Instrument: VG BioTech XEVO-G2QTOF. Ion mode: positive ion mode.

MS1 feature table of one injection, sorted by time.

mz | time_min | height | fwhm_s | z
573.144 | 5.30 | 7.4e2 | 2 | -
818.285 | 5.31 | 1.0e3 | 3 | -
467.161 | 5.31 | 5.6e2 | 2 | -
1140.339 | 5.31 | 4.4e2 | 1 | -
449.194 | 5.31 | 4.3e2 | 1 | -
1039.390 | 5.31 | 6.2e2 | 3 | -
1219.324 | 5.31 | 5.6e2 | 0 | -
247.135 | 5.31 | 5.2e2 | 2 | -
467.199 | 5.31 | 4.5e2 | 2 | 1
747.146 | 5.31 | 3.9e2 | 1 | -
594.148 | 5.31 | 7.9e2 | 2 | -
565.209 | 5.32 | 4.4e2 | 1 | -
632.174 | 5.32 | 4.8e2 | 0 | -
466.200 | 5.32 | 7.3e2 | 1 | -
552.235 | 5.32 | 5.5e2 | 1 | -
1139.397 | 5.32 | 6.4e2 | 1 | -
612.259 | 5.33 | 7.7e2 | 1 | -
631.268 | 5.33 | 7.6e2 | 1 | -
650.204 | 5.33 | 6.0e2 | 1 | -
529.218 | 5.33 | 5.5e2 | 1 | -
1039.416 | 5.33 | 4.0e2 | 1 | -
513.203 | 5.33 | 8.5e2 | 3 | -
747.140 | 5.33 | 3.9e2 | 1 | -
610.716 | 5.33 | 7.3e2 | 2 | -
915.289 | 5.33 | 4.1e2 | 1 | -
738.347 | 5.34 | 8.2e2 | 1 | -
428.184 | 5.34 | 6.2e2 | 0 | -
466.193 | 5.34 | 6.0e2 | 2 | -
125.060 | 5.34 | 5.0e2 | 2 | -
651.185 | 5.34 | 4.3e2 | 1 | -
561.730 | 5.34 | 3.8e2 | 1 | 2
1021.394 | 5.34 | 6.1e2 | 2 | -
307.170 | 5.34 | 7.2e2 | 3 | -
611.213 | 5.34 | 4.9e2 | 1 | 2
363.108 | 5.34 | 1.2e3 | 1 | -
611.170 | 5.34 | 1.1e3 | 1 | 1
428.189 | 5.34 | 7.5e2 | 1 | -
201.164 | 5.34 | 6.8e2 | 1 | -
1021.376 | 5.34 | 5.9e2 | 1 | -
632.192 | 5.35 | 4.0e2 | 1 | -
510.185 | 5.35 | 7.4e2 | 1 | -
202.115 | 5.35 | 4.9e2 | 1 | -
1120.368 | 5.35 | 4.3e2 | 1 | -
276.624 | 5.35 | 6.4e2 | 2 | -
611.157 | 5.35 | 5.0e2 | 2 | -
491.168 | 5.35 | 4.7e2 | 1 | -
607.138 | 5.35 | 3.9e2 | 1 | -
311.237 | 5.35 | 4.7e2 | 1 | -
431.226 | 5.35 | 4.2e2 | 1 | 1
552.246 | 5.36 | 9.8e2 | 1 | -
459.309 | 5.37 | 5.5e2 | 1 | -
552.229 | 5.37 | 6.3e2 | 1 | -
239.128 | 5.37 | 6.1e2 | 1 | -
672.199 | 5.37 | 6.5e2 | 0 | -
726.395 | 5.37 | 6.4e2 | 2 | -
707.367 | 5.37 | 6.3e2 | 2 | -
423.290 | 5.37 | 9.3e2 | 3 | -
552.218 | 5.37 | 4.3e2 | 1 | -
726.378 | 5.38 | 9.7e2 | 3 | 1
593.159 | 5.38 | 7.4e2 | 2 | -
158.960 | 5.38 | 5.8e2 | 2 | -
611.175 | 5.38 | 4.5e2 | 2 | -
651.204 | 5.38 | 5.2e2 | 1 | 1
738.344 | 5.38 | 4.1e2 | 1 | -
761.267 | 5.38 | 1.0e3 | 1 | 1
405.282 | 5.38 | 4.3e2 | 3 | -
761.245 | 5.38 | 7.1e2 | 1 | -
459.312 | 5.38 | 4.3e2 | 2 | -
494.193 | 5.39 | 7.0e2 | 1 | -
651.196 | 5.39 | 4.2e2 | 1 | -
441.293 | 5.39 | 6.7e2 | 1 | -
554.249 | 5.39 | 3.8e2 | 1 | 1
510.185 | 5.39 | 7.8e2 | 2 | -
737.323 | 5.39 | 5.1e2 | 1 | -
690.215 | 5.40 | 6.3e2 | 1 | -
300.217 | 5.40 | 7.1e2 | 2 | -
565.202 | 5.40 | 5.8e2 | 1 | 1
158.003 | 5.40 | 4.6e2 | 3 | -
112.018 | 5.40 | 4.4e2 | 1 | -
491.162 | 5.40 | 4.1e2 | 1 | -
672.217 | 5.40 | 5.8e2 | 2 | -
158.962 | 5.41 | 7.4e2 | 3 | -
495.207 | 5.41 | 5.6e2 | 2 | -
725.368 | 5.41 | 5.5e2 | 1 | -
527.182 | 5.41 | 4.9e2 | 1 | -
630.270 | 5.41 | 4.7e2 | 0 | -
111.020 | 5.42 | 7.8e2 | 5 | -
609.174 | 5.42 | 6.5e2 | 1 | -
579.186 | 5.43 | 4.4e2 | 2 | -
761.263 | 5.43 | 4.2e2 | 1 | 1
678.263 | 5.43 | 4.1e2 | 1 | 1
592.149 | 5.43 | 4.0e2 | 1 | -
158.959 | 5.43 | 5.2e2 | 1 | -
579.196 | 5.43 | 4.4e2 | 1 | -
158.003 | 5.43 | 4.2e2 | 1 | -
690.238 | 5.43 | 5.5e2 | 2 | -
565.220 | 5.44 | 6.0e2 | 1 | -
607.150 | 5.44 | 8.7e2 | 2 | -
467.267 | 5.44 | 5.5e2 | 1 | -
607.128 | 5.44 | 4.2e2 | 1 | -
546.211 | 5.44 | 1.0e3 | 1 | -
529.185 | 5.44 | 4.3e2 | 1 | -
593.152 | 5.44 | 5.9e2 | 1 | -
259.084 | 5.45 | 1.0e3 | 0 | -
281.173 | 5.45 | 4.6e2 | 1 | -
495.302 | 5.45 | 7.6e2 | 0 | -
467.273 | 5.45 | 7.4e2 | 1 | -
627.173 | 5.45 | 5.7e2 | 1 | -
555.126 | 5.45 | 4.9e2 | 1 | -
611.177 | 5.45 | 4.9e2 | 1 | -
325.115 | 5.45 | 4.0e2 | 1 | -
627.129 | 5.45 | 4.0e2 | 0 | -
607.170 | 5.46 | 5.1e2 | 2 | -
509.285 | 5.46 | 4.2e2 | 1 | -
627.149 | 5.46 | 9.3e2 | 1 | -
273.259 | 5.46 | 6.8e2 | 1 | -
249.148 | 5.46 | 3.8e2 | 1 | -
557.128 | 5.46 | 6.1e2 | 0 | -
317.196 | 5.46 | 1.1e3 | 3 | -
427.144 | 5.46 | 8.6e2 | 2 | -
241.069 | 5.46 | 7.9e2 | 3 | -
299.186 | 5.46 | 7.6e2 | 2 | -
223.064 | 5.46 | 4.4e2 | 1 | -
265.092 | 5.46 | 1.1e3 | 2 | -
511.182 | 5.46 | 9.1e2 | 2 | -
145.049 | 5.46 | 8.7e2 | 3 | -
589.183 | 5.46 | 5.7e2 | 1 | -
219.171 | 5.46 | 4.6e2 | 1 | -
607.197 | 5.46 | 3.9e2 | 2 | -
325.109 | 5.46 | 3.8e2 | 1 | -
1169.338 | 5.47 | 9.2e2 | 1 | -
589.205 | 5.47 | 8.9e2 | 1 | 1
174.076 | 5.47 | 7.1e2 | 2 | -
557.138 | 5.47 | 5.8e2 | 1 | -
115.039 | 5.47 | 5.8e2 | 3 | -
277.094 | 5.47 | 5.3e2 | 1 | -
127.039 | 5.47 | 7.4e2 | 2 | -
667.193 | 5.47 | 5.8e2 | 2 | -
547.206 | 5.47 | 5.1e2 | 2 | 1
85.028 | 5.47 | 5.0e2 | 3 | -
203.177 | 5.47 | 4.6e2 | 1 | -
281.176 | 5.47 | 4.3e2 | 1 | 1
325.116 | 5.47 | 4.1e2 | 1 | -
163.060 | 5.47 | 9.3e2 | 2 | -
1251.282 | 5.47 | 7.3e2 | 1 | -
133.048 | 5.47 | 7.0e2 | 2 | -
97.028 | 5.47 | 7.8e2 | 3 | -
499.196 | 5.47 | 6.9e2 | 1 | -
555.133 | 5.47 | 6.8e2 | 1 | -
607.212 | 5.47 | 5.9e2 | 2 | -
1171.364 | 5.47 | 5.1e2 | 1 | -
251.167 | 5.47 | 4.9e2 | 1 | -
457.157 | 5.47 | 4.6e2 | 3 | -
594.180 | 5.47 | 4.0e2 | 1 | -
269.169 | 5.47 | 5.0e2 | 1 | -
568.222 | 5.48 | 7.5e2 | 0 | -
509.265 | 5.48 | 4.9e2 | 2 | 1
1053.400 | 5.48 | 3.9e2 | 1 | -
495.300 | 5.48 | 6.8e2 | 1 | -
547.219 | 5.48 | 5.1e2 | 1 | -
1251.348 | 5.48 | 5.1e2 | 1 | -
1071.377 | 5.48 | 4.7e2 | 1 | -
203.181 | 5.48 | 3.9e2 | 2 | -
487.199 | 5.48 | 1.1e3 | 1 | -
607.161 | 5.48 | 7.1e2 | 1 | -
547.192 | 5.48 | 3.9e2 | 1 | -
568.209 | 5.48 | 7.2e2 | 1 | -
273.260 | 5.48 | 7.4e2 | 1 | -
666.209 | 5.48 | 6.1e2 | 1 | -
555.128 | 5.49 | 3.8e2 | 1 | -
586.229 | 5.49 | 5.0e2 | 3 | -
1252.339 | 5.49 | 4.9e2 | 1 | 1
1154.365 | 5.49 | 6.0e2 | 3 | -
643.268 | 5.49 | 5.2e2 | 1 | -
628.167 | 5.49 | 5.4e2 | 1 | -
530.200 | 5.49 | 4.7e2 | 3 | -
1133.335 | 5.50 | 4.4e2 | 3 | -
674.228 | 5.50 | 8.2e2 | 1 | -
1154.341 | 5.50 | 5.8e2 | 2 | -
1251.317 | 5.50 | 1.0e3 | 3 | -
674.220 | 5.50 | 4.6e2 | 2 | -
1053.424 | 5.50 | 3.8e2 | 1 | -
249.190 | 5.51 | 6.7e2 | 1 | -
1053.386 | 5.51 | 9.7e2 | 3 | -
1252.313 | 5.51 | 4.9e2 | 1 | -
1072.384 | 5.51 | 4.4e2 | 1 | -
499.197 | 5.51 | 1.1e3 | 3 | -
608.163 | 5.51 | 6.0e2 | 1 | -
1290.343 | 5.51 | 5.4e2 | 1 | -
219.178 | 5.51 | 4.2e2 | 1 | -
675.232 | 5.52 | 4.2e2 | 1 | 1
495.204 | 5.52 | 3.8e2 | 1 | -
1054.382 | 5.52 | 8.7e2 | 3 | 1
249.183 | 5.52 | 7.7e2 | 1 | -
1072.366 | 5.52 | 3.8e2 | 1 | -
667.187 | 5.52 | 8.7e2 | 4 | -
1053.354 | 5.52 | 7.5e2 | 1 | -
530.202 | 5.52 | 6.9e2 | 1 | -
1154.328 | 5.52 | 3.9e2 | 2 | -
609.162 | 5.52 | 4.5e2 | 2 | -
